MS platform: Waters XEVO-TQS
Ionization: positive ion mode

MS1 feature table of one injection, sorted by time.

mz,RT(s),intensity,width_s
337.080,911,9.9e5,36
178.659,914,4.4e6,42
361.659,914,4.3e6,14
362.107,914,4.2e6,13
239.915,914,4.2e6,9
361.787,914,3.9e6,20
240.043,914,3.8e6,20
361.723,914,3.8e6,13
181.155,914,3.8e6,30
362.043,914,3.8e6,26
239.851,914,3.8e6,17
362.171,914,3.7e6,17
362.363,914,3.7e6,20
362.235,914,3.6e6,26
239.787,914,3.6e6,23
361.979,914,3.5e6,17
268.015,914,3.3e6,30
268.079,914,3.3e6,61
361.915,914,3.1e6,20
362.619,914,2.9e6,13
180.579,914,2.7e6,30
362.427,914,2.6e6,17
362.491,914,2.6e6,23
250.732,914,2.1e6,61
268.207,914,2.1e6,68
178.467,914,1.8e6,30
326.070,914,1.6e6,30
58.900,914,1.4e6,23
164.129,914,1.4e6,39
374.012,914,1.3e6,22
163.553,914,1.2e6,23
314.101,914,1.2e6,30
146.975,914,1.2e6,23
161.441,914,1.1e6,23
251.181,914,1.1e6,22
161.889,918,3.8e6,36
267.887,918,3.3e6,68
361.851,918,3.2e6,20
161.569,918,2.8e6,23
144.991,918,2.0e6,36
164.001,918,1.8e6,49
162.273,918,1.8e6,36
161.505,918,1.7e6,45
145.119,918,1.7e6,26
118.427,918,1.5e6,45
338.104,918,1.2e6,30
722.154,921,4.5e6,14
721.898,921,4.5e6,14
181.796,921,4.5e6,17
182.308,921,4.4e6,14
722.410,921,4.0e6,11
359.611,921,3.3e6,30
663.330,921,3.0e6,20
458.247,921,2.6e6,23
163.809,921,1.8e6,20
458.183,921,1.8e6,14
123.932,921,1.8e6,36
723.050,921,1.6e6,14
457.927,921,1.5e6,20
250.604,921,1.4e6,77
338.424,921,1.4e6,26
662.946,925,3.6e6,20
270.127,925,2.1e6,64
663.394,925,2.1e6,14
337.848,925,2.0e6,23
458.439,925,1.9e6,26
250.988,925,1.7e6,52
458.503,925,1.7e6,26
722.986,925,1.6e6,23
422.019,925,1.6e6,87
458.567,925,1.4e6,17
394.879,925,1.2e6,20
336.760,925,1.0e6,17
279.792,925,9.2e5,33
366.907,928,1.6e6,55
368.124,928,1.5e6,44
164.065,928,1.2e6,36
395.071,931,2.1e6,39
514.319,931,2.0e6,19
763.311,931,1.8e6,13
763.183,931,1.7e6,16
514.127,931,1.6e6,16
367.164,931,1.6e6,51
514.511,931,1.5e6,16
368.252,931,1.5e6,23
296.818,931,1.3e6,22
514.255,934,2.0e6,19
250.540,934,1.7e6,68
252.461,934,1.6e6,49
368.380,934,1.5e6,38
514.447,934,1.4e6,19
763.375,934,1.3e6,16
252.717,938,2.2e6,39
368.572,938,1.7e6,22
250.860,938,1.6e6,80
367.100,938,1.5e6,45
271.727,938,8.3e5,16
366.651,941,1.3e6,41
124.252,941,1.3e6,26
313.909,941,1.2e6,61
312.052,941,1.1e6,28
267.567,944,3.1e6,60
366.972,944,1.6e6,64
313.653,944,1.6e6,47
356.986,944,1.2e6,28
313.589,944,1.1e6,22
267.503,947,3.4e6,61
313.973,947,1.5e6,25
269.103,947,1.2e6,28
362.363,947,1.0e6,19
271.535,947,8.0e5,16
269.615,950,2.9e6,77
267.695,950,2.4e6,77
269.551,950,2.2e6,90
313.781,950,1.4e6,35
314.101,950,1.2e6,13
395.263,950,1.2e6,25
395.327,950,1.2e6,28
429.124,950,9.6e5,25
267.823,953,2.9e6,87
267.631,953,2.3e6,96
314.037,953,1.3e6,35
297.010,953,1.2e6,22
313.717,953,1.0e6,16
269.807,957,3.0e6,87
267.439,957,2.2e6,83
358.394,957,1.8e6,44
368.188,957,1.2e6,38
252.525,957,1.1e6,28
550.419,960,2.9e6,28
395.135,960,9.8e5,35
267.951,963,3.0e6,83
269.999,963,2.8e6,55
269.487,963,2.0e6,90
272.047,966,9.6e5,19
457.287,966,8.5e5,25
267.759,969,3.2e6,19
550.547,969,2.7e6,19
550.739,976,2.0e6,19
782.193,976,1.4e6,25
796.275,979,3.2e6,22
269.935,979,2.4e6,90
796.403,982,4.0e6,16
797.491,982,4.0e6,13
810.613,982,3.8e6,22
810.101,982,3.7e6,22
796.147,982,3.7e6,16
810.229,982,3.6e6,22
796.723,982,3.2e6,13
796.659,982,2.9e6,19
811.381,985,4.2e6,16
810.485,985,3.9e6,22
810.165,985,3.7e6,16
796.531,985,3.6e6,16
337.336,985,3.5e6,98
796.339,985,3.4e6,19
811.317,985,3.3e6,13
796.211,985,3.1e6,16
797.235,985,2.7e6,22
810.741,985,2.6e6,13
269.743,985,2.5e6,19
290.098,985,2.4e6,19
434.948,985,2.3e6,16
337.912,988,4.6e6,101
358.906,988,3.8e6,51
59.220,988,3.3e6,38
289.906,988,3.1e6,35
824.055,988,3.1e6,16
825.271,988,2.9e6,16
825.015,988,2.5e6,19
338.296,991,4.6e6,101
824.567,991,4.5e6,25
810.357,991,4.5e6,19
825.591,991,3.5e6,16
149.087,991,3.5e6,28
337.784,991,3.5e6,35
434.820,991,3.2e6,22
155.168,991,3.2e6,19
434.884,991,3.1e6,25
181.604,991,2.8e6,25
124.380,991,2.8e6,16
811.253,991,2.4e6,22
181.283,995,4.5e6,92
824.119,995,4.4e6,25
336.568,995,4.2e6,47
338.360,995,3.9e6,35
408.129,995,3.7e6,38
407.681,995,3.6e6,19
358.714,995,3.6e6,51
334.135,995,3.3e6,38
149.919,995,3.0e6,19
190.949,995,3.0e6,35
334.391,995,3.0e6,32
338.424,998,4.2e6,32
58.772,998,3.6e6,38
58.964,998,3.4e6,38
275.888,998,3.3e6,57
364.219,998,3.2e6,25
146.527,998,2.8e6,22
279.344,998,2.8e6,38
260.846,998,2.7e6,32
338.232,1001,4.2e6,95
358.778,1001,3.7e6,79
358.842,1001,3.6e6,54
407.745,1001,3.4e6,28
148.831,1001,3.0e6,32
407.873,1001,2.9e6,47
294.834,1001,2.9e6,22
407.937,1001,2.6e6,44
182.692,1004,3.8e6,25
337.720,1004,3.2e6,32
154.144,1004,2.8e6,35
280.048,1004,2.6e6,66
138.654,1007,4.4e6,133
148.895,1007,4.4e6,35
153.888,1007,4.0e6,51
408.065,1007,3.9e6,51
359.099,1007,3.7e6,54
59.028,1007,3.7e6,41
184.100,1007,3.4e6,44
337.400,1007,3.3e6,32
155.232,1007,3.2e6,32
199.334,1010,3.8e6,25
180.515,1010,3.6e6,66
184.932,1010,3.5e6,13
198.502,1010,3.5e6,108
184.036,1010,3.4e6,25
289.778,1010,3.2e6,63
154.720,1010,3.2e6,25
182.756,1010,3.1e6,38
200.678,1010,3.0e6,19
182.820,1010,3.0e6,44
295.026,1010,2.9e6,35
152.032,1010,2.5e6,25
200.998,1014,4.3e6,57
157.600,1014,4.0e6,44
141.790,1014,3.8e6,19
182.308,1014,3.3e6,51
290.034,1014,3.3e6,57
209.703,1014,3.0e6,13
152.096,1014,2.8e6,41
136.094,1014,2.7e6,16
275.312,1014,2.6e6,22
183.780,1017,3.1e6,22
165.217,1017,2.7e6,32
154.080,1020,3.9e6,70
59.156,1020,3.5e6,85
158.176,1020,3.5e6,85
182.948,1020,3.5e6,60
162.977,1020,3.4e6,28
183.716,1020,3.1e6,22
164.833,1020,2.7e6,28
151.968,1020,2.6e6,28
139.230,1023,4.3e6,63
183.076,1023,3.9e6,60
354.298,1023,3.7e6,22
153.952,1023,3.6e6,66
190.821,1023,3.5e6,35
408.001,1023,3.4e6,47
154.208,1023,3.0e6,28
158.112,1026,4.6e6,152
180.579,1026,4.5e6,101
148.959,1026,4.0e6,47
170.850,1026,4.0e6,38
166.818,1026,3.8e6,41
152.864,1026,3.3e6,60
109.914,1026,3.3e6,16
149.023,1026,2.9e6,82
313.013,1026,2.9e6,32
154.016,1026,2.9e6,41
346.873,1026,2.7e6,47
228.074,1029,4.0e6,25
59.092,1029,3.6e6,54
147.167,1029,3.5e6,66
276.016,1029,3.5e6,54
206.887,1029,3.4e6,28
183.204,1033,4.3e6,66
184.868,1033,3.9e6,16
121.628,1033,3.8e6,70
200.806,1033,3.6e6,47
154.656,1033,3.4e6,57
276.272,1033,3.2e6,32
353.786,1033,3.2e6,35
167.074,1036,3.7e6,41
183.908,1036,3.5e6,60
280.112,1036,3.4e6,28
242.667,1036,3.1e6,38
141.662,1036,2.7e6,60
202.214,1039,3.7e6,22
201.062,1042,3.8e6,76
195.109,1042,3.6e6,19
170.978,1042,3.5e6,22
171.234,1042,3.4e6,38
289.970,1042,3.2e6,32
183.972,1042,3.1e6,63
122.332,1042,3.0e6,47
126.172,1042,2.9e6,28
200.870,1045,4.2e6,63
207.015,1045,4.0e6,70
279.792,1045,3.5e6,28
158.240,1045,2.7e6,22
290.034,1048,3.9e6,38
210.215,1048,3.6e6,32
223.913,1048,3.2e6,44
142.046,1048,3.2e6,63
290.994,1048,3.2e6,22
190.757,1052,4.1e6,41
294.962,1052,3.8e6,41
275.312,1052,3.4e6,25
334.007,1052,3.2e6,44
171.106,1052,3.1e6,28
207.143,1052,3.1e6,38
152.736,1055,4.3e6,16
276.208,1055,4.1e6,63
275.952,1055,3.9e6,123
141.982,1055,3.7e6,63
164.961,1055,3.5e6,70
192.869,1055,3.2e6,28
334.199,1055,2.7e6,19
200.934,1058,4.1e6,70
148.767,1058,4.0e6,117
353.914,1058,4.0e6,130
345.529,1058,3.9e6,82
125.916,1058,3.8e6,73
163.169,1058,3.7e6,38
141.790,1058,3.6e6,51
206.823,1058,3.5e6,13
201.126,1061,3.7e6,73
334.071,1061,3.5e6,19
162.849,1067,3.5e6,28
201.190,1067,3.4e6,28
126.940,1067,3.3e6,47
148.895,1071,4.5e6,73
155.232,1071,4.4e6,76
152.992,1071,4.3e6,85
279.856,1071,4.3e6,57
152.928,1071,3.8e6,54
163.105,1071,3.1e6,22
113.947,1071,3.1e6,35
276.080,1074,4.5e6,120
110.106,1074,4.2e6,38
224.041,1074,4.1e6,79
183.076,1074,3.8e6,19
206.887,1074,3.7e6,60
125.788,1074,3.3e6,16
252.077,1074,3.1e6,22
167.202,1077,4.2e6,89
211.047,1077,4.0e6,32
228.010,1077,3.7e6,82
152.032,1077,3.7e6,41
346.937,1077,3.3e6,38
289.906,1077,2.9e6,19
224.169,1080,4.3e6,63
224.105,1080,4.1e6,63
251.949,1080,3.8e6,32
167.842,1080,3.4e6,35
289.842,1080,3.1e6,35
223.849,1083,4.5e6,63
275.824,1083,4.4e6,82
354.106,1083,3.8e6,108
209.703,1083,3.6e6,70
110.170,1083,3.3e6,28
226.921,1083,2.8e6,28
279.344,1086,4.1e6,35
185.188,1086,3.9e6,22
126.236,1086,3.6e6,38
153.056,1086,3.4e6,47
170.786,1086,3.2e6,47
190.949,1090,4.5e6,63
279.984,1090,4.4e6,66
363.643,1090,4.0e6,127
212.135,1090,4.0e6,16
364.283,1090,3.5e6,54
313.269,1090,3.4e6,19
148.959,1093,4.5e6,66
200.806,1093,4.1e6,35
336.632,1093,4.1e6,51
164.897,1093,4.0e6,114
191.013,1093,3.9e6,32
183.140,1093,3.9e6,104
117.915,1093,3.6e6,70
210.663,1093,3.2e6,16
183.972,1093,3.2e6,22
184.932,1093,3.1e6,28
127.004,1096,4.6e6,70
190.885,1096,4.4e6,95
151.968,1096,4.3e6,82
142.110,1096,4.1e6,70
181.283,1096,3.8e6,35
167.970,1096,3.8e6,25
166.242,1099,4.2e6,76
210.791,1099,4.2e6,22
226.409,1099,4.0e6,22
353.786,1099,3.8e6,54
193.061,1099,3.7e6,44
131.549,1099,3.7e6,25
201.126,1099,3.3e6,19
279.920,1099,3.3e6,47
280.176,1099,2.9e6,28
151.008,1102,4.1e6,38
